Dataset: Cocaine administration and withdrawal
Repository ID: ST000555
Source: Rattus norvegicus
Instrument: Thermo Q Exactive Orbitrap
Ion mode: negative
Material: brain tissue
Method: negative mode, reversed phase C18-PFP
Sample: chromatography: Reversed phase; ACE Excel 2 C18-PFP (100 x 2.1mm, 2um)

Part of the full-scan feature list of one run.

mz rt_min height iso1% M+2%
643.1 5.58 1.9e4 - -
932.5 5.58 1.8e4 - -
393.8 5.58 1.7e4 - -
978.6 5.58 1.5e4 - -
596.3 5.58 1.5e4 - -
987.9 5.58 1.5e4 - -
85.1 5.58 1.4e4 - -
707.7 5.58 1.4e4 - -
853.6 5.58 1.4e4 - -
261.2 5.58 1.3e4 - -
306.2 5.58 1.3e4 - -
799.0 5.58 1.1e4 - -
813.9 5.58 1.1e4 80 -
439.4 5.58 1.1e4 - -
845.2 5.58 9.5e3 - -
695.7 5.58 8.6e3 - -
781.4 5.58 8.6e3 - -
557.6 5.58 8.0e3 - -
233.3 5.58 7.9e3 - -
562.6 5.59 3.8e4 - -
431.2 5.59 3.8e4 - -
415.1 5.59 3.6e4 - -
897.3 5.59 3.2e4 70 -
392.3 5.59 2.7e4 - -
965.8 5.59 2.7e4 95 -
682.7 5.59 2.4e4 - -
919.5 5.59 2.4e4 - -
459.4 5.59 2.3e4 - -
171.2 5.59 2.1e4 - -
410.2 5.59 2.1e4 - -
978.0 5.59 1.8e4 - -
800.7 5.59 1.7e4 - -
982.6 5.59 1.5e4 - -
401.4 5.59 1.5e4 - -
764.0 5.59 1.5e4 - -
907.8 5.59 1.4e4 73 -
607.9 5.59 1.3e4 - -
776.1 5.59 1.3e4 - -
594.5 5.59 1.3e4 - -
407.2 5.59 1.2e4 - -
812.5 5.59 1.1e4 - -
271.4 5.59 1.0e4 - -
935.8 5.59 9.5e3 - -
723.4 5.59 9.4e3 - -
482.5 5.59 9.3e3 - -
95.0 5.59 9.1e3 - -
378.3 5.59 8.9e3 - -
722.3 5.59 8.7e3 - -
844.2 5.59 7.2e3 - -
917.0 5.59 6.9e3 - -
159.1 5.59 6.3e3 - -
137.1 5.59 5.8e3 - -
353.3 5.59 3.5e4 - -
685.6 5.59 2.3e4 - -
686.6 5.59 2.0e4 - -
267.3 5.59 1.8e4 - -
423.1 5.59 1.6e4 - -
343.3 5.59 1.5e4 - -
719.5 5.59 1.5e4 - -
744.6 5.59 1.5e4 - -
751.6 5.59 1.5e4 - -
940.8 5.59 1.4e4 - -
726.8 5.59 1.4e4 - -
448.4 5.59 1.4e4 - -
847.8 5.59 1.3e4 - -
852.6 5.59 1.3e4 - -
373.3 5.59 1.2e4 - -
677.4 5.59 1.2e4 - -
406.1 5.59 1.0e4 - -
425.2 5.59 1.0e4 - -
858.6 5.59 9.5e3 - -
539.6 5.59 9.1e3 - -
867.2 5.59 9.1e3 - -
957.4 5.59 8.8e3 - -
511.5 5.59 7.2e3 - -
943.8 5.60 2.6e4 - -
923.1 5.60 2.2e4 - -
653.1 5.60 1.9e4 - -
842.1 5.60 1.7e4 - -
699.6 5.60 1.7e4 - -
679.4 5.60 1.3e4 - -
703.7 5.60 1.2e4 - -
167.1 5.60 1.1e4 - -
338.2 5.60 1.1e4 - -
640.2 5.60 1.1e4 - -
429.3 5.60 9.6e3 - -
228.4 5.60 9.4e3 - -
400.5 5.60 8.6e3 - -
750.6 5.60 8.5e3 - -
398.2 5.60 8.1e3 - -
770.3 5.60 7.5e3 - -
589.5 5.61 3.2e4 - -
761.5 5.61 3.1e4 - -
730.4 5.61 2.9e4 - -
893.4 5.61 2.7e4 - -
347.4 5.61 2.6e4 - -
898.2 5.61 2.6e4 - -
824.3 5.61 2.4e4 - -
633.9 5.61 2.4e4 - -
249.4 5.61 2.4e4 - -
659.2 5.61 2.2e4 - -
885.9 5.61 1.9e4 - -
712.8 5.61 1.8e4 - -
924.8 5.61 1.6e4 - -
729.4 5.61 1.6e4 - -
909.3 5.61 1.5e4 - -
955.5 5.61 1.4e4 - -
203.1 5.61 1.0e4 - -
791.9 5.61 9.9e3 - -
767.5 5.61 9.8e3 - -
619.3 5.61 9.7e3 - -
998.8 5.61 8.1e3 - -
237.2 5.61 7.1e3 - -
151.1 5.61 7.0e3 - -
629.1 5.61 3.8e4 56 -
673.0 5.61 3.6e4 - -
395.5 5.61 3.0e4 41 -
701.7 5.61 2.8e4 56 -
393.2 5.61 2.5e4 - -
464.4 5.61 2.4e4 29 -
924.4 5.61 2.3e4 - -
606.7 5.61 2.3e4 - -
731.3 5.61 2.2e4 - -
625.3 5.61 2.1e4 - -
564.6 5.61 2.0e4 - -
961.0 5.61 2.0e4 - -
822.5 5.61 1.8e4 - -
231.2 5.61 1.7e4 - -
583.3 5.61 1.6e4 - -
609.6 5.61 1.6e4 - -
576.1 5.61 1.5e4 - -
969.6 5.61 1.4e4 - -
846.1 5.61 1.4e4 - -
606.0 5.61 1.3e4 - -
942.3 5.61 1.2e4 - -
623.8 5.61 1.0e4 - -
251.3 5.61 8.1e3 - -
678.3 5.61 7.6e3 - -
264.3 5.61 6.5e3 - -
730.0 5.62 3.7e4 - -
578.3 5.62 3.1e4 54 -
861.0 5.62 2.9e4 - -
742.6 5.62 2.3e4 - -
923.5 5.62 1.9e4 - -
856.5 5.62 1.9e4 - -
683.6 5.62 1.9e4 - -
896.2 5.62 1.7e4 - -
934.4 5.62 1.6e4 - -
784.4 5.62 1.6e4 - -
323.3 5.62 1.4e4 - -
352.3 5.62 1.3e4 - -
644.3 5.62 1.2e4 - -
300.3 5.62 1.1e4 - -
674.4 5.62 1.1e4 - -
749.9 5.62 1.1e4 - -
996.1 5.62 1.0e4 - -
520.9 5.62 9.3e3 - -
530.4 5.62 9.2e3 - -
857.9 5.62 8.6e3 - -
768.0 5.62 7.1e3 - -
556.9 5.62 6.4e3 - -
896.8 5.63 2.8e4 63 -
591.7 5.63 2.7e4 - -
914.6 5.63 2.1e4 - -
906.4 5.63 1.4e4 - -
892.4 5.63 1.2e4 - -
720.7 5.63 1.1e4 - -
927.2 5.63 1.1e4 - -
910.3 5.63 9.8e3 - -
662.9 5.63 8.5e3 - -
326.7 5.63 8.0e3 - -
643.7 5.63 7.2e3 - -
787.9 5.63 6.7e3 - -
515.4 5.63 6.4e3 - -
578.1 5.63 3.3e4 51 -
887.2 5.63 2.3e4 - -
798.1 5.63 2.3e4 - -
593.1 5.63 1.5e4 - -
979.0 5.63 1.4e4 - -
837.7 5.63 1.1e4 - -
800.3 5.63 1.1e4 - -
229.0 5.63 8.7e3 - -
713.6 5.63 7.3e3 - -
786.0 5.63 6.9e3 - -
621.2 5.63 6.9e3 - -
313.2 5.63 5.8e3 - -
883.5 5.64 2.3e4 80 -
899.3 5.64 1.9e4 - -
473.4 5.64 1.7e4 - -
872.4 5.64 1.5e4 - -
670.8 5.64 1.4e4 - -
946.2 5.64 1.4e4 - -
913.5 5.64 1.4e4 - -
416.2 5.64 1.3e4 - -
978.2 5.64 1.3e4 - -
631.2 5.64 1.3e4 - -
508.6 5.64 1.2e4 - -
957.9 5.64 1.1e4 - -
843.2 5.64 9.7e3 - -
971.4 5.64 8.9e3 90 -
